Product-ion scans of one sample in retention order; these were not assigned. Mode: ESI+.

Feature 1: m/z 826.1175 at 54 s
TOP, 70-100%: [622.0287]
HIGH, 30-70%: [188.0716]
MID, 10-30%: [205.0979; 623.0302]
LOW, 0-10%: [146.0612; 189.0749; 203.0540; 206.1025; 624.0285]

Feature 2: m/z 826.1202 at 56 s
TOP, 70-100%: [622.0292]
MID, 10-30%: [188.0709; 205.0986; 623.0333]
LOW, 0-10%: [189.0749; 203.0525; 624.0339]

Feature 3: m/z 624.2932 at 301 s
TOP, 70-100%: [622.0287]
MID, 10-30%: [540.0065]
LOW, 0-10%: [393.9715; 475.9932; 477.9895; 558.0173]

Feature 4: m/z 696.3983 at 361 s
TOP, 70-100%: [696.4020]
LOW, 0-10%: [224.0986; 545.3317; 588.4172; 589.4186; 652.4075]

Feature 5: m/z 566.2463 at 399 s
TOP, 70-100%: [461.2038; 479.2149]
MID, 10-30%: [124.9374; 208.0025; 462.2086; 480.2174; 481.2325; 566.2505]
LOW, 0-10%: [184.0768; 361.2726; 473.1992; 482.2363]

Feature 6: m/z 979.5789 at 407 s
TOP, 70-100%: [361.2752; 478.2933; 502.2939]
HIGH, 30-70%: [337.2737; 503.2975]
MID, 10-30%: [338.2781; 362.2782; 460.2828; 479.2942; 484.2802]
LOW, 0-10%: [173.0226; 198.0518; 216.0630; 287.2393; 306.2810; 330.2808; 363.2837; 417.2401; 461.2851; 480.2930; 485.2853; 504.3049]

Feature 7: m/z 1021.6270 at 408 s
TOP, 70-100%: [520.3406]
MID, 10-30%: [184.0739; 521.3444]
LOW, 0-10%: [104.1073; 502.3287; 522.3461]

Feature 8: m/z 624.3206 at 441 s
TOP, 70-100%: [622.0292]
MID, 10-30%: [540.0070]
LOW, 0-10%: [393.9709; 475.9973; 477.9893; 558.0162]

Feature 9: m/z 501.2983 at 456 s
TOP, 70-100%: [461.2648]
HIGH, 30-70%: [341.3038]
MID, 10-30%: [195.0035; 443.2546; 462.2671]
LOW, 0-10%: [120.9660; 342.3076; 381.2992]

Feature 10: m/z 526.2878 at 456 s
TOP, 70-100%: [184.0730; 465.2347]
HIGH, 30-70%: [167.9796; 526.2885]
MID, 10-30%: [466.2365]
LOW, 0-10%: [98.9851; 104.1079; 124.9378; 142.9450; 185.0754; 185.9910; 341.3092; 483.2455; 524.3859]

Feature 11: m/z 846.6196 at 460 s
TOP, 70-100%: [546.3532]
HIGH, 30-70%: [487.2812; 547.3586]
MID, 10-30%: [104.1069; 488.2840]
LOW, 0-10%: [489.2814; 548.3586]

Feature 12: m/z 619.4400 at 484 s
TOP, 70-100%: [540.0058; 619.4402]
HIGH, 30-70%: [184.0741]
MID, 10-30%: [393.9709; 455.9881; 475.9936; 477.9905; 558.0149]
LOW, 0-10%: [269.9345; 289.9427; 291.9367; 292.9232; 331.9536; 333.9495; 351.9626; 353.9554; 413.9725; 415.9713; 457.9829; 478.9809; 541.0068; 559.0252]

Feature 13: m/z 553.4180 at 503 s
TOP, 70-100%: [299.1970]
HIGH, 30-70%: [184.0717]
MID, 10-30%: [340.3286]

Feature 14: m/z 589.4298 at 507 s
TOP, 70-100%: [589.4313]
HIGH, 30-70%: [587.5480]

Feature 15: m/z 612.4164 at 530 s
TOP, 70-100%: [612.4115]
LOW, 0-10%: [200.9495]

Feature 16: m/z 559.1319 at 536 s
TOP, 70-100%: [559.1317]
LOW, 0-10%: [226.9575]

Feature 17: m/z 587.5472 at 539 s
TOP, 70-100%: [587.5471]
LOW, 0-10%: [558.0245]

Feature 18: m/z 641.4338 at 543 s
TOP, 70-100%: [641.4328]

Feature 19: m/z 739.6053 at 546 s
TOP, 70-100%: [184.0738]
HIGH, 30-70%: [381.2968]
LOW, 0-10%: [124.9977; 382.3001; 383.3048]

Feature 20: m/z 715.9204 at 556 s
TOP, 70-100%: [184.0741]
HIGH, 30-70%: [186.0757; 204.0871; 264.2694]
MID, 10-30%: [126.0560; 144.0654; 252.2677; 265.2717; 282.2791; 520.5116]
LOW, 0-10%: [138.0548; 168.0650; 200.9532; 205.0901; 283.2844; 502.4987; 521.5080]

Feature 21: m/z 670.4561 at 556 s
TOP, 70-100%: [670.4540]
LOW, 0-10%: [200.9564]

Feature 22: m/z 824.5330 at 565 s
TOP, 70-100%: [184.0740]
HIGH, 30-70%: [766.5710]
MID, 10-30%: [707.4986; 767.5781]
LOW, 0-10%: [146.9800; 185.0825; 226.9537; 708.5059; 764.5789; 765.5965; 821.5638; 822.6517; 824.5316]

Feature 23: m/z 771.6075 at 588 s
TOP, 70-100%: [184.0739]
MID, 10-30%: [146.9844; 709.5046; 768.5800]
LOW, 0-10%: [185.0759; 186.0793; 563.5300; 633.5132; 708.4955; 710.5034; 771.6146]

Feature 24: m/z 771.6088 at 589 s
TOP, 70-100%: [184.0738]
MID, 10-30%: [709.5067; 768.5779]
LOW, 0-10%: [125.0018; 146.9810; 185.0769; 279.2690; 633.5085; 634.5118; 708.5038; 769.5884; 771.6066]

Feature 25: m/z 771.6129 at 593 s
TOP, 70-100%: [184.0734]
MID, 10-30%: [709.5046; 768.5800]
LOW, 0-10%: [86.0970; 146.9834; 185.0752; 279.2646; 563.5226; 708.5041; 710.5113; 756.5505; 769.5760; 771.6071]

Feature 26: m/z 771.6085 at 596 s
TOP, 70-100%: [184.0734]
MID, 10-30%: [709.5047; 768.5787]
LOW, 0-10%: [125.0001; 146.9812; 185.0765; 226.9508; 563.5305; 708.5046; 710.5092; 769.5836; 771.6142]

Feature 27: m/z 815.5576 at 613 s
TOP, 70-100%: [184.0732]
HIGH, 30-70%: [815.5596]
MID, 10-30%: [757.5104; 759.5257]
LOW, 0-10%: [146.9831; 185.0805; 200.9540; 216.9264; 671.4977; 672.5042; 758.5176]

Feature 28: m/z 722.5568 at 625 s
TOP, 70-100%: [722.5527]
MID, 10-30%: [184.0715]
LOW, 0-10%: [200.9520; 216.9211; 226.9512; 719.5795]

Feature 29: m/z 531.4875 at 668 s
TOP, 70-100%: [531.4872]
MID, 10-30%: [90.9773; 158.9636]
LOW, 0-10%: [200.9536; 226.9506; 368.9502]

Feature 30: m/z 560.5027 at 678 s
TOP, 70-100%: [560.5006]
LOW, 0-10%: [90.9778; 158.9641; 200.9493]

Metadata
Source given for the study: food metagenome
Instrument: maXis
Run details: material: ground meat; method: C18 RP-UHPLC, positive ESI, maXis Impact; extract: ethanol-water (19:1); strain: Kroger brand
Project: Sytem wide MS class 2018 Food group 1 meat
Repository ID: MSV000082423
